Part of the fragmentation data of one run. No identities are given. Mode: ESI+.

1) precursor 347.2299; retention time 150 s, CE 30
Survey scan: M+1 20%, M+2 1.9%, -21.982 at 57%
strong (>30%): 347.2314

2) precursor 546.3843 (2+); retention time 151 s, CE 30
strong (>30%): 89.0594 103.0745 133.0857 147.1007 546.3836
medium (5-30%): 78.9616 80.9468 87.0441 101.0593 131.0701 161.1166 170.0093 191.1273 205.1425 216.9232 500.3387 614.1097 801.2303

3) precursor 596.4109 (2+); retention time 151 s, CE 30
strong (>30%): 89.0592 92.0103 133.0858
medium (5-30%): 87.0440 95.6736 103.0750 104.8077 104.9923 128.2493 141.2882 177.1125 183.5411 245.9325 355.1526 482.6066

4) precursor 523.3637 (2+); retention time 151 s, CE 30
strong (>30%): 89.0595 133.0856
medium (5-30%): 73.0280 78.7140 87.0439 92.1645 103.0752 104.6187 142.5791 147.1008 200.2669 354.8127 776.8329

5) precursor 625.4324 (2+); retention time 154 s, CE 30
strong (>30%): 89.0595 92.0097 103.0751 133.0857
medium (5-30%): 87.0438 87.0603 101.0597 103.0317 147.1009 171.1100 216.9210 226.9500 237.2278 450.5922 897.4352

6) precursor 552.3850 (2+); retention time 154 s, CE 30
strong (>30%): 89.0594 133.0860
medium (5-30%): 87.0438 92.0072 92.0116 101.0597 103.0749 106.2274 147.1015 177.1125 191.1283 217.2007 285.3273 328.8533 387.9731 541.1288 693.6974 1085.8282

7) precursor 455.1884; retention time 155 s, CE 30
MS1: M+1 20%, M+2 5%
strong (>30%): 455.1859
medium (5-30%): 92.0078 92.0131 354.4130
weak (<5%): 355.7465

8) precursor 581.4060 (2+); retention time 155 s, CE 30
strong (>30%): 87.0440 89.0595 133.0858
medium (5-30%): 92.0086 101.0594 103.0752 108.0670 122.4755 126.1197 147.1015 177.1118 191.1272 214.3016 225.7549 246.3871 279.3976 413.7908 647.4796

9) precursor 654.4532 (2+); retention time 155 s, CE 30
strong (>30%): 92.0090 101.0589 103.0752 133.0860 147.1014 177.1115
medium (5-30%): 92.3805 92.7485 124.1286 174.1032 174.3154 213.8232 216.8163 409.0573 604.4559 776.0134 874.5688 1277.8750

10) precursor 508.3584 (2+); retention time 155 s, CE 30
strong (>30%): 89.0594 103.0752 133.0857 147.1015
medium (5-30%): 73.0283 73.0598 86.1769 87.0441 87.0797 88.7576 101.0597 126.5480 129.0906 177.1126 249.1722 393.6190 474.5910 792.0226

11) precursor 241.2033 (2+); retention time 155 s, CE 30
strong (>30%): 58.0652 123.1165 241.2029 342.2632
medium (5-30%): 81.0697 84.0806 102.1276 140.1428 343.2663
weak (<5%): 95.0852 151.0726

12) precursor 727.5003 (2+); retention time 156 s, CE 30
strong (>30%): 101.0596 103.0748 133.0857 137.4956 147.1007 171.8880 177.1127 227.4791 254.6711 389.5564 552.5166
medium (5-30%): 109.1501

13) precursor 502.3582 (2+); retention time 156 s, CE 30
strong (>30%): 87.0441 89.0594 103.0751 133.0856 147.1013
medium (5-30%): 73.0283 80.9902 88.1119 92.0098 101.0594 103.0389 128.7487 144.0301 163.8184 191.1270 208.8722 318.0846 554.7025

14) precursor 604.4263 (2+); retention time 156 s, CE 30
strong (>30%): 87.0438 89.0594 133.0852
medium (5-30%): 87.0624 101.0597 103.0756 129.0914 134.1758 147.1021 148.3023 158.9673 161.1174 177.1128 191.1264 203.7121 205.1427 216.9233 481.4356

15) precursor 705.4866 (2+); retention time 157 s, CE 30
strong (>30%): 101.0594 103.0752 133.0856 147.1015
medium (5-30%): 104.5599 105.8268 155.4991 173.1192 261.9698 412.7301 752.8040 1011.5843

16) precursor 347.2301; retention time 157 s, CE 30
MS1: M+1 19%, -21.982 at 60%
strong (>30%): 347.2314
weak (<5%): 92.0103

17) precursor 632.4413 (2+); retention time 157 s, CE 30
strong (>30%): 89.0596 133.0858
medium (5-30%): 92.0087 101.0598 103.0757 109.0751 118.7366 129.0903 131.0888 134.0426 147.1014 150.3638 161.1175 177.1127 191.1283 229.1181 229.5181 260.1051

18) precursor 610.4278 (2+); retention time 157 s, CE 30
strong (>30%): 87.0438 89.0593 133.0860
medium (5-30%): 92.0376 92.2140 101.0593 103.0751 107.3430 115.0294 147.1007 205.1425 286.7831 321.5296 455.6885 517.8312 585.3969 696.7861 843.3398

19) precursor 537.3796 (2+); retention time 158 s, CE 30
strong (>30%): 87.0441 89.0593 103.0749 133.0856
medium (5-30%): 81.7329 87.0604 100.3400 101.0594 105.6930 119.3674 134.9328 141.1151 147.1013 177.1130 279.2156 741.5023 929.8329

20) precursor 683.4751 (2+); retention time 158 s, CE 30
strong (>30%): 103.0749 133.0856 147.1015
medium (5-30%): 101.0597 109.0749 129.0913 132.3685 145.1211 177.1107 185.6700 191.1281 231.0101 235.1522 271.3600 381.4241 644.8568 866.5544 1059.4481

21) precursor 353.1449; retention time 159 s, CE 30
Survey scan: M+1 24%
strong (>30%): 353.1428
medium (5-30%): 59.0491 80.9477 87.0438 90.9765 91.0540 92.0107
weak (<5%): 89.0600 101.0592 158.9619 301.2126

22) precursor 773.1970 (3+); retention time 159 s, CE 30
strong (>30%): 177.1114 189.1487 191.1273 1698.8678 2197.2524
medium (5-30%): 173.1160 190.4048 235.1522 249.1666 302.9121 319.9438 411.6866 528.9492 529.0290 777.0587 826.8668 971.2150 1360.0233

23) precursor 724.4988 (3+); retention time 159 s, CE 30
strong (>30%): 161.1167 177.1114 189.1479 191.1269 235.1539 249.1682 870.2429
medium (5-30%): 173.1167 175.0952 221.1380 259.6740 293.4680 313.8398 396.1141 423.3648 688.1602 1107.2177 1469.1396

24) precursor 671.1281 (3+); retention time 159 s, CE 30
strong (>30%): 145.1211 147.1009 177.1111 189.1479 191.1272
medium (5-30%): 159.1375 161.1159 173.1166 175.0951 205.1424 221.1369 235.1505 249.1687 305.5139 344.5001 663.6460 847.0532 1281.7117

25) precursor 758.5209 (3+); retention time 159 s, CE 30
strong (>30%): 177.1115 191.1275
medium (5-30%): 159.1374 173.1168 175.1315 184.0725 189.1479 203.1622 205.1427 221.1366 235.1536 356.4706 404.0044 509.1910 918.1586 1021.7592 1043.8993 1204.5334

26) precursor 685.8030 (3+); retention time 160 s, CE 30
strong (>30%): 145.1218 147.1010 177.1114 189.1475 191.1271
medium (5-30%): 159.1375 173.1168 178.1152 203.1643 205.1428 221.1371 235.1536 249.1702 260.2934 857.6710 1389.4060 1488.6096 1490.6587

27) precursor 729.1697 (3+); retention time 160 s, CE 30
strong (>30%): 159.1373 177.1110 189.1478 191.1270 205.1427
medium (5-30%): 161.1161 173.1158 203.1633 221.1384 235.1522 249.1683 263.1863 279.1790 925.6633 1164.9358 1173.1216 1441.0280 1791.2896

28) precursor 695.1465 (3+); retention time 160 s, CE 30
strong (>30%): 145.1219 147.1012 177.1111 189.1478 191.1271
medium (5-30%): 145.0846 159.1373 161.1166 173.1167 175.1314 203.1625 205.1426 221.1380 235.1522 249.1687 423.9258 645.2222 2031.8129

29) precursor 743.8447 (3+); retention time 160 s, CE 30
strong (>30%): 177.1112 189.1479 191.1270
medium (5-30%): 159.1374 161.1159 175.0961 178.1153 203.1632 205.1429 221.1383 235.1536 249.1687 279.1789 337.2193 484.3463 718.3610 1107.1603 1486.7754

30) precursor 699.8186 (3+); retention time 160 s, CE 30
strong (>30%): 145.1217 147.1012 177.1112 191.1270 235.1535
medium (5-30%): 159.1373 161.1167 173.1165 175.0954 189.1476 203.1641 205.1426 221.1367 249.1673 279.1807 1168.8976 1660.6375 1936.5350

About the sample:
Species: Mus musculus
Acquired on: Thermo Q Exactive Orbitrap
Run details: time: 96 h; material: differentiated adipocytes (cultured cells); genotype: wild type; strain: 3T3-L1; treatment: even-chain fatty acid mix (FA 16:0, FA 16:1(9Z)); dose: 100 uM
Title: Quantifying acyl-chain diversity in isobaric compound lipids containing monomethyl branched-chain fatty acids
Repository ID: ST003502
